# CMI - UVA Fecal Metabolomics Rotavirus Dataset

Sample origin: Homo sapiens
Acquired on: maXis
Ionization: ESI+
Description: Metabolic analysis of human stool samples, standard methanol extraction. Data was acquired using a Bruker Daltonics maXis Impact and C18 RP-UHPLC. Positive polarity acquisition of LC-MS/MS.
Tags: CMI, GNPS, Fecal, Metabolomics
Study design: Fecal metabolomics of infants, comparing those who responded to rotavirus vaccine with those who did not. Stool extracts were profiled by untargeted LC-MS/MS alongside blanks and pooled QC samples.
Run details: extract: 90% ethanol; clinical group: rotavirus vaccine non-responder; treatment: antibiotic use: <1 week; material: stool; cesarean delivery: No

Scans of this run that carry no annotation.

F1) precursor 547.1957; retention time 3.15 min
Ion m/z	Rel. Int.
528.350	28
510.282	29
339.127	29
338.109	107
337.105	999
336.185	28
335.185	33
335.072	33
334.066	119
333.065	103
333.032	35
295.155	33
289.145	31
249.149	37
234.086	73
233.078	158
218.086	33
164.110	29
156.084	46
133.098	33
110.070	52
85.032	29

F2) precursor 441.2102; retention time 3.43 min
Ion m/z	Rel. Int.
441.216	999
439.272	52
439.229	76
439.139	51
397.171	69
282.085	70
245.159	57
234.088	59
233.080	311
201.021	71
199.108	61
197.012	58
183.084	54
175.029	51
165.056	96
161.096	63
153.128	59
145.058	52
134.107	59
119.020	53
97.065	53
83.025	50

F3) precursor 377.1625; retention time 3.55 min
Ion m/z	Rel. Int.
375.213	13
313.098	24
296.091	11
295.087	66
277.078	18
259.103	43
258.103	999
215.024	123
209.071	35
206.090	84
197.085	111
197.014	149
191.062	19
179.002	203
173.048	20
163.076	17
161.995	14
160.992	175
147.983	20
145.073	18
117.002	24
105.034	85

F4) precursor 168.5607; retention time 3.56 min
Ion m/z	Rel. Int.
166.059	228
157.051	58
155.038	52
151.031	102
148.986	58
147.033	53
131.003	136
123.018	47
115.005	170
112.992	52
112.977	79
109.066	58
107.088	92
106.036	233
105.034	999
102.010	71
100.965	57
87.954	58
84.959	50
81.064	62
78.024	66
77.037	74

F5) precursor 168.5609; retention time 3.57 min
Ion m/z	Rel. Int.
166.061	35
166.008	61
165.045	51
165.005	59
151.030	68
150.978	55
148.991	34
133.013	58
131.003	93
115.009	61
112.991	47
109.103	34
109.067	91
106.039	124
105.034	999
104.997	24
96.984	34
95.050	45
77.059	57
77.039	39

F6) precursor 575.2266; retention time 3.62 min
Ion m/z	Rel. Int.
427.250	57
365.138	113
338.108	371
337.201	68
337.105	999
330.162	55
301.159	53
271.087	49
262.114	97
261.111	663
259.133	47
245.150	50
245.065	59
233.136	46
233.072	55
218.079	48
209.049	59
205.107	44
189.127	53
165.092	47
107.087	76
81.069	132

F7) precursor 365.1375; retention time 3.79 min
Ion m/z	Rel. Int.
365.137	999
363.213	107
363.177	144
355.144	62
344.031	39
343.688	41
341.104	79
329.281	41
321.105	51
281.074	51
253.142	39
247.093	55
239.136	38
192.175	38
187.029	43
185.029	39
183.116	38
147.115	43
131.053	38
123.081	41
105.068	47
93.068	42

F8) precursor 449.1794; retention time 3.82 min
Ion m/z	Rel. Int.
449.181	999
447.232	67
430.243	50
429.255	138
426.833	29
411.238	40
397.200	27
347.263	28
334.100	37
333.091	61
331.147	30
327.131	29
323.278	29
309.134	32
260.155	26
259.153	102
247.090	38
241.145	66
233.079	45
227.135	45
213.164	29
195.105	37

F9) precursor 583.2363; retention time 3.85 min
Ion m/z	Rel. Int.
583.237	999
581.366	129
580.360	127
525.452	90
523.239	84
497.853	103
463.196	103
350.193	109
347.010	82
333.198	86
317.007	84
255.126	86
247.053	86
181.124	123
169.037	80
143.079	101
137.099	101
133.101	107
127.079	88
126.087	79
121.106	90
95.049	118

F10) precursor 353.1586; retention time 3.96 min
Ion m/z	Rel. Int.
353.159	999
351.216	153
320.201	64
278.254	64
261.228	91
221.120	76
205.154	57
190.162	84
185.171	64
178.135	72
171.077	65
168.103	59
163.154	59
155.143	74
145.100	102
143.086	112
123.081	57
121.098	119
105.068	59
85.028	64
83.045	64
82.073	81

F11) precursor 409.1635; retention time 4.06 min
Ion m/z	Rel. Int.
409.165	999
397.196	59
391.220	48
369.005	62
365.068	49
359.991	57
357.247	52
322.157	64
278.107	69
277.165	48
276.186	59
259.132	49
197.129	59
179.004	101
164.115	49
150.059	85
149.097	61
131.087	52
107.049	64
105.036	49
93.071	59
81.069	66

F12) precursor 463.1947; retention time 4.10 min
Ion m/z	Rel. Int.
463.195	999
461.287	71
460.333	90
439.248	65
415.143	88
347.321	63
347.179	63
318.051	82
292.973	83
291.110	92
254.201	66
253.141	71
240.137	63
195.071	65
165.053	66
161.005	73
149.131	66
130.058	65
126.985	77
123.083	63
105.070	78
83.050	61

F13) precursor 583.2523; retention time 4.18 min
Ion m/z	Rel. Int.
581.366	58
581.326	54
580.344	56
569.289	42
545.328	43
527.309	42
420.139	46
408.071	39
349.241	42
343.129	40
338.106	70
337.234	40
337.207	42
337.107	999
337.031	48
335.223	68
286.183	44
269.136	91
193.120	46
153.069	43
145.105	97
125.091	45

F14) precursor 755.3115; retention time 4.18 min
Ion m/z	Rel. Int.
755.317	999
695.272	118
646.254	64
576.252	99
557.177	68
515.229	174
501.666	68
446.311	68
395.183	77
335.160	80
249.155	63
195.117	144
193.106	77
167.087	153
163.077	66
157.099	81
143.087	83
141.069	77
129.071	71
107.088	87
105.070	103
93.072	69

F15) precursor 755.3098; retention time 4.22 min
Ion m/z	Rel. Int.
755.319	999
753.403	143
695.286	209
635.265	219
575.255	252
515.223	135
475.174	196
357.189	130
314.185	161
299.153	235
253.159	196
225.108	171
199.110	148
195.117	184
181.103	143
161.098	229
155.088	173
129.071	143
128.064	212
123.041	217
107.088	186
92.058	176

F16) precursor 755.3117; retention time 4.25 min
Ion m/z	Rel. Int.
755.315	999
723.374	79
696.284	97
695.297	156
575.250	93
515.230	125
447.067	84
445.273	84
413.240	93
408.962	87
401.258	84
299.133	90
254.160	75
253.164	77
239.121	103
219.129	77
195.115	157
174.102	82
133.097	88
125.096	85
105.040	79
93.070	99

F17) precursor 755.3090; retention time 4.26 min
Ion m/z	Rel. Int.
755.308	999
753.468	82
753.288	80
695.293	123
635.285	78
515.216	126
468.818	77
455.210	114
409.164	70
317.296	74
313.177	70
299.152	94
290.901	70
243.053	72
215.084	67
197.104	74
195.119	118
145.104	115
137.944	67
135.079	106
129.072	102
113.095	69

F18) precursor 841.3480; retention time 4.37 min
Ion m/z	Rel. Int.
841.345	999
782.341	68
781.323	115
721.295	58
693.419	67
662.303	74
661.293	63
601.278	68
481.216	97
421.182	126
361.187	59
339.199	54
279.173	97
243.137	59
186.058	56
165.072	74
157.104	69
154.082	74
152.010	59
129.073	62
95.048	102
79.057	59

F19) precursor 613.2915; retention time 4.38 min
Ion m/z	Rel. Int.
613.291	999
611.381	93
611.336	107
484.771	60
453.180	76
425.180	65
425.105	64
382.212	79
337.097	140
326.058	61
285.102	182
263.079	202
245.071	339
239.095	61
227.130	208
227.058	203
209.049	92
199.067	167
189.115	72
165.021	63
154.025	60
153.025	68

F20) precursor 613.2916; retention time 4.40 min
Ion m/z	Rel. Int.
613.290	999
611.294	226
599.349	218
547.214	200
454.191	322
453.180	283
425.181	272
301.103	304
285.101	254
283.087	473
266.971	175
265.079	186
261.065	226
257.194	193
255.096	190
254.174	183
245.067	630
227.127	512
227.060	677
209.046	430
151.084	190
125.098	175

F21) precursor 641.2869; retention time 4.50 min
Ion m/z	Rel. Int.
639.424	314
638.388	785
415.160	357
413.240	328
337.114	514
325.152	357
263.080	514
246.068	414
245.071	778
229.077	414
227.131	635
227.060	999
209.046	414
192.030	385
188.082	307
183.032	464
172.140	314
151.077	314
149.061	378
131.090	364
114.103	314
80.950	300

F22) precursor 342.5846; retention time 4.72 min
Ion m/z	Rel. Int.
287.020	35
285.028	44
284.030	44
283.028	337
281.032	22
267.015	37
265.018	43
239.005	50
212.984	76
200.987	20
194.976	35
163.074	52
153.991	20
152.984	27
150.984	22
150.064	34
149.061	641
132.972	26
108.974	23
106.036	48
105.034	999
77.038	68

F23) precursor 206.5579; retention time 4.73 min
Ion m/z	Rel. Int.
201.007	44
197.014	136
189.173	56
184.005	35
183.011	27
181.145	29
180.003	19
179.004	133
165.993	34
162.160	31
160.991	237
149.982	26
132.978	58
126.981	31
116.998	17
110.954	34
106.100	51
106.037	166
105.033	999
95.049	41
85.871	37

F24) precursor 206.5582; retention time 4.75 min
Ion m/z	Rel. Int.
204.055	83
202.023	39
197.012	197
195.946	31
195.919	36
195.049	55
194.976	54
179.002	141
169.002	39
165.995	63
164.984	32
164.959	32
160.991	113
151.985	35
147.984	67
145.081	50
117.002	79
106.036	47
105.033	999
82.958	36
81.034	103
77.038	110

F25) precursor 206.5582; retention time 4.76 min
Ion m/z	Rel. Int.
204.056	67
197.012	188
196.988	37
195.072	29
195.046	95
194.137	34
179.000	53
164.964	42
160.992	61
155.969	41
150.985	34
150.117	29
117.000	36
109.060	33
106.038	226
105.139	30
105.033	999
105.002	38
99.082	36
95.050	29
93.070	29
78.043	46

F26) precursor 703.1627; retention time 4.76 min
Ion m/z	Rel. Int.
701.388	52
430.654	48
410.071	68
409.053	130
408.055	166
407.059	999
392.046	66
391.049	102
390.232	48
389.191	62
389.051	117
387.211	64
385.183	60
285.064	68
267.057	57
227.137	51
215.021	107
197.035	68
197.009	121
179.002	203
160.991	388
149.061	264

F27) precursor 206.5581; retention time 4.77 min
Ion m/z	Rel. Int.
203.068	32
197.013	92
196.122	48
195.097	50
195.054	41
194.057	32
184.012	35
183.016	45
182.972	34
179.005	111
164.117	28
161.969	37
153.090	43
146.995	52
142.080	56
122.102	30
118.997	44
116.999	32
111.046	42
105.101	33
105.033	999
77.037	30

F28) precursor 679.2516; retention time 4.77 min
Ion m/z	Rel. Int.
677.169	48
639.225	39
620.214	54
619.207	68
368.184	42
366.150	56
365.138	999
365.099	49
338.111	133
337.106	484
337.062	37
318.996	49
280.173	41
279.156	41
267.052	48
205.009	39
197.013	98
179.004	51
177.134	46
163.116	57
150.060	75
149.056	41

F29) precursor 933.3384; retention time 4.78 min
Ion m/z	Rel. Int.
667.303	155
637.233	119
621.232	130
620.228	250
619.226	999
477.320	120
470.064	120
469.052	484
452.036	107
451.038	300
389.090	91
371.085	233
327.058	99
267.050	85
227.133	109
215.019	106
197.089	87
197.013	172
187.008	157
160.990	194
149.058	99
135.118	80

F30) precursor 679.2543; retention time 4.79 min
Ion m/z	Rel. Int.
677.193	61
660.480	38
619.229	221
600.245	42
594.254	37
588.349	36
409.107	51
367.148	43
366.216	49
366.140	213
366.108	51
365.138	999
338.112	88
337.106	650
337.005	36
239.957	35
179.008	42
150.127	36
150.064	36
149.059	91
132.980	38
125.099	65

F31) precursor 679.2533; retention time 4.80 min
Ion m/z	Rel. Int.
639.243	43
635.185	52
619.224	87
555.246	40
441.111	42
411.081	36
366.144	146
365.261	34
365.140	999
345.079	45
339.104	52
338.116	120
337.107	383
267.056	36
247.039	37
198.017	42
197.016	59
191.074	32
190.960	40
160.992	93
118.085	46
86.095	37

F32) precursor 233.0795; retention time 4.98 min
Ion m/z	Rel. Int.
233.082	999
219.072	55
217.166	48
215.042	70
211.979	61
211.961	80
205.989	70
199.068	80
198.092	56
190.111	78
186.998	66
169.986	72
157.107	52
157.065	52
145.026	75
127.114	64
107.047	52
102.033	83
101.020	125
95.086	122
93.061	53
84.960	59

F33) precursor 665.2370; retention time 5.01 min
Ion m/z	Rel. Int.
663.342	80
646.425	54
609.319	60
551.141	79
391.111	54
371.155	58
353.124	69
352.125	462
351.174	73
351.125	911
351.071	107
339.291	53
338.107	249
337.107	999
317.082	57
267.147	54
261.109	60
189.022	54
145.077	56
141.056	56
134.094	62
124.084	60

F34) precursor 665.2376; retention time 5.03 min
Ion m/z	Rel. Int.
352.127	137
351.123	999
339.112	27
338.108	135
337.106	781
310.070	19
290.991	20
265.143	18
261.110	23
257.200	20
219.118	19
188.107	37
177.110	36
175.090	21
169.015	21
165.091	20
150.068	19
148.129	22
145.016	32
144.082	28
123.041	23
85.067	18

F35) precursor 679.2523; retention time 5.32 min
Ion m/z	Rel. Int.
677.315	13
676.913	13
676.417	21
615.446	13
404.074	13
367.140	17
366.142	119
365.247	15
365.137	587
339.112	13
338.111	188
337.106	999
285.307	19
239.066	12
221.138	13
207.055	29
200.062	13
184.076	26
141.094	15
123.040	13
95.051	24
86.095	13

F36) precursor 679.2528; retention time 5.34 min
Ion m/z	Rel. Int.
677.385	84
676.904	259
676.402	283
571.128	77
401.273	84
365.135	984
350.176	94
338.107	287
337.104	999
287.037	75
233.190	79
221.137	116
189.046	77
188.111	73
184.073	132
179.133	73
160.989	88
149.059	187
139.113	97
95.055	77
90.065	101
78.042	81

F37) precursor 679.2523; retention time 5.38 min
Ion m/z	Rel. Int.
677.402	26
676.895	22
676.393	24
601.103	15
487.341	17
373.199	14
367.143	53
366.143	234
365.138	999
363.711	14
338.113	68
337.207	62
337.106	631
335.221	26
319.197	39
306.832	14
233.188	16
186.121	13
184.076	18
179.128	14
163.073	16
139.075	13

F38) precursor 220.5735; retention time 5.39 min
Ion m/z	Rel. Int.
215.021	248
214.004	45
212.976	50
210.982	69
198.017	54
197.011	280
182.977	74
178.999	281
165.991	47
161.990	58
160.988	86
150.984	89
149.983	70
134.972	45
113.967	41
109.029	57
106.037	193
105.033	999
95.051	47
81.033	178
78.038	45
77.040	232

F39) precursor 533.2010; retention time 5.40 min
Ion m/z	Rel. Int.
522.150	16
521.149	54
515.367	22
504.138	41
503.141	100
399.114	37
381.101	16
364.127	25
363.132	73
362.128	999
301.110	134
277.217	21
215.024	43
197.014	71
179.002	140
164.080	37
163.077	254
160.992	73
106.038	31
105.033	435
89.060	28
77.040	15

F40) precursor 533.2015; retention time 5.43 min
Ion m/z	Rel. Int.
522.151	18
521.150	64
504.144	36
503.139	151
399.113	39
381.101	22
364.125	28
363.131	124
362.129	999
302.112	18
301.109	184
215.024	49
197.014	95
179.002	85
164.079	38
163.076	310
161.998	12
160.992	89
149.061	23
106.037	25
105.034	412
77.038	14

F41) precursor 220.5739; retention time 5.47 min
Ion m/z	Rel. Int.
215.025	327
209.059	67
207.052	56
199.015	72
198.026	88
197.014	290
196.018	88
189.132	63
180.006	54
179.003	88
178.085	63
165.997	54
163.077	234
161.999	52
160.991	133
155.069	51
147.983	139
106.036	129
105.034	999
95.049	125
81.033	84
77.038	249

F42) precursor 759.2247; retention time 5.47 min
Ion m/z	Rel. Int.
759.229	21
458.098	22
438.089	58
437.088	274
436.096	146
435.090	999
419.079	45
418.085	42
417.079	114
400.118	43
399.112	153
382.109	26
381.103	130
319.050	31
215.023	124
197.012	108
179.002	158
164.077	24
163.076	103
160.992	204
133.086	21
105.033	61

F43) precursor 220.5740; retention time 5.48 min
Ion m/z	Rel. Int.
215.021	111
212.984	30
211.990	32
209.074	35
197.013	188
184.005	27
179.005	178
168.116	29
164.965	33
163.077	165
160.995	136
150.984	51
147.984	42
130.962	27
118.943	29
117.002	73
106.037	128
105.033	999
96.054	41
95.051	59
81.034	56
77.038	205

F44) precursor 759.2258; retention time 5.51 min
Ion m/z	Rel. Int.
438.084	64
437.087	357
436.092	229
435.091	999
419.074	62
417.078	218
400.115	42
399.116	188
381.102	118
319.050	79
313.047	61
301.040	46
254.145	52
215.024	215
197.012	223
179.004	263
163.077	191
160.992	319
133.085	37
105.032	53
99.079	53
89.061	42

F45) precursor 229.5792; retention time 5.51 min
Ion m/z	Rel. Int.
218.074	38
216.080	39
215.022	297
210.129	43
209.069	65
197.014	238
195.072	37
184.005	37
179.003	354
175.017	58
167.002	39
164.079	34
160.991	407
147.985	39
131.001	47
117.961	46
117.000	124
112.986	36
106.046	53
105.033	999
97.102	38
95.050	80

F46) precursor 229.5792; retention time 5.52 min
Ion m/z	Rel. Int.
221.069	51
218.067	94
215.021	426
209.011	39
202.007	54
197.012	509
187.086	53
179.102	41
179.006	274
175.115	46
163.089	45
160.994	337
153.018	46
147.986	136
139.994	36
124.987	36
115.076	47
115.008	53
106.039	53
105.033	999
104.951	51
83.086	39

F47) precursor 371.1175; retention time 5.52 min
Ion m/z	Rel. Int.
367.058	62
355.172	70
349.706	57
340.696	90
314.047	55
311.064	122
293.207	50
293.043	59
253.020	57
251.021	55
229.042	72
223.147	70
197.009	54
189.077	57
164.080	159
163.077	451
137.968	74
110.954	52
106.846	62
106.035	62
105.032	999
83.083	62

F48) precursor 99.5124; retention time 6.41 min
Ion m/z	Rel. Int.
98.006	173
97.957	58
97.099	71
97.011	999
96.012	217
94.027	92
90.947	58
88.022	167
88.004	643
87.003	225

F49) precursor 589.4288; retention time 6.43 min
Ion m/z	Rel. Int.
589.429	999
587.406	35
569.431	22
567.190	17
551.309	22
519.061	28
432.374	18
380.906	18
347.173	18
337.106	30
326.227	21
323.244	24
281.174	17
273.139	19
260.209	20
257.045	20
177.106	21
175.138	20
117.089	26
111.120	17
99.121	17
96.090	18

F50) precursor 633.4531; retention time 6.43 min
Ion m/z	Rel. Int.
633.460	999
631.406	26
631.246	57
630.398	27
630.241	63
630.183	31
599.427	24
595.445	24
502.164	29
491.235	22
340.786	26
337.105	38
323.156	26
293.277	22
288.095	24
261.113	59
253.837	24
234.982	29
227.145	26
173.097	24
125.091	26
90.062	23

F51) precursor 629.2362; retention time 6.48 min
Ion m/z	Rel. Int.
629.236	999
627.395	65
611.474	127
507.197	86
469.350	81
415.260	127
409.118	92
311.144	81
287.081	111
285.272	69
271.156	85
261.105	185
243.211	93
177.115	88
171.039	85
157.097	65
133.085	72
99.114	67
95.056	70
89.062	116
85.100	137
79.065	88

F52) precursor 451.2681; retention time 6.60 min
Ion m/z	Rel. Int.
451.268	999
449.334	110
395.227	52
395.170	55
338.128	37
336.999	55
333.081	40
330.315	63
323.945	37
307.802	38
294.295	57
286.935	43
239.150	34
235.150	53
205.029	47
190.058	48
163.146	54
137.096	47
133.087	54
125.099	57
117.072	45
91.022	40

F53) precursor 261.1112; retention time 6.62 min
Ion m/z	Rel. Int.
261.113	999
259.171	153
235.001	142
192.997	94
177.942	94
175.991	123
158.976	135
135.005	135
119.084	105
109.062	127
94.065	146

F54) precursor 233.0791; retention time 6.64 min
Ion m/z	Rel. Int.
233.078	999
209.045	119
202.145	122
171.092	161
168.087	146
155.110	79
133.968	58
128.952	85
117.958	116
116.971	58
115.963	107
105.037	67

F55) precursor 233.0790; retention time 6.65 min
Ion m/z	Rel. Int.
233.081	999
221.230	75
218.076	80
211.969	68
190.002	98
187.002	110
182.983	87
176.982	87
174.897	42
129.976	70
126.037	80
118.960	40
115.960	77
113.965	28
82.943	61

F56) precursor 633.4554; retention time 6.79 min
Ion m/z	Rel. Int.
633.455	999
631.436	40
631.303	43
615.448	27
610.852	41
557.173	27
479.977	27
440.331	29
365.150	29
354.093	30
338.106	25
337.116	57
287.246	28
226.939	29
197.115	26
193.052	28
168.831	29
149.062	26
147.116	27
147.051	36
129.010	27
121.102	29

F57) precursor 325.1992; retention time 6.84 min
Ion m/z	Rel. Int.
325.196	999
274.264	145
269.131	141
267.052	149
261.896	311
239.880	261
238.882	133
233.906	100
225.228	328
221.132	211
221.094	141
219.133	149
209.916	137
195.182	174
181.048	120
154.136	191
136.122	195
117.042	178
101.991	124
95.088	116
81.070	112
80.022	195

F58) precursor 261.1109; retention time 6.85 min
Ion m/z	Rel. Int.
261.108	999
240.863	97
238.903	83
236.898	159
221.874	90
219.091	135
213.041	93
209.973	86
205.043	104
202.874	138
199.007	100
194.011	80
188.111	107
179.179	83
179.153	142
179.104	176
170.999	107
133.099	124
115.961	111
107.086	97
91.053	90
83.931	121

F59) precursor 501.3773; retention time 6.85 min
Ion m/z	Rel. Int.
501.378	999
499.411	36
499.372	52
499.301	40
487.298	60
477.290	35
436.304	35
400.306	46
388.237	39
355.216	36
339.159	41
285.130	35
261.041	34
205.884	34
190.886	38
185.041	34
159.110	36
157.086	39
137.054	35
109.102	44
101.070	33
93.069	43

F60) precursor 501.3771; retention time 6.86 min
Ion m/z	Rel. Int.
501.372	999
499.474	56
499.389	128
498.296	66
487.308	41
385.909	51
373.916	48
337.170	41
319.099	45
316.189	62
267.849	45
246.149	42
212.918	47
188.873	55
184.989	43
178.970	41
176.085	42
153.023	62
115.963	47
99.063	42
93.067	40
87.044	58

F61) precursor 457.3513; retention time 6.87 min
Ion m/z	Rel. Int.
457.350	999
439.351	59
411.244	56
337.205	90
313.251	55
279.184	59
275.001	80
250.952	76
247.122	58
241.130	80
219.102	73
215.148	64
199.153	55
181.087	58
153.007	55
135.083	70
125.088	70
123.080	117
119.085	64
115.008	59
95.084	61
83.087	69

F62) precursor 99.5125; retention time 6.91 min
Ion m/z	Rel. Int.
98.006	319
97.109	127
97.010	999
96.016	145
93.124	161
89.003	179
88.006	205
82.065	93
78.998	132

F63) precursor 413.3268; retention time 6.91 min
Ion m/z	Rel. Int.
413.324	999
373.323	62
336.266	65
333.822	88
331.310	109
314.757	60
307.270	93
273.226	101
258.881	75
215.180	98
199.085	60
198.013	85
197.011	85
194.870	65
193.964	67
191.111	85
169.042	91
160.090	127
155.142	65
107.084	80
79.053	114
78.045	67
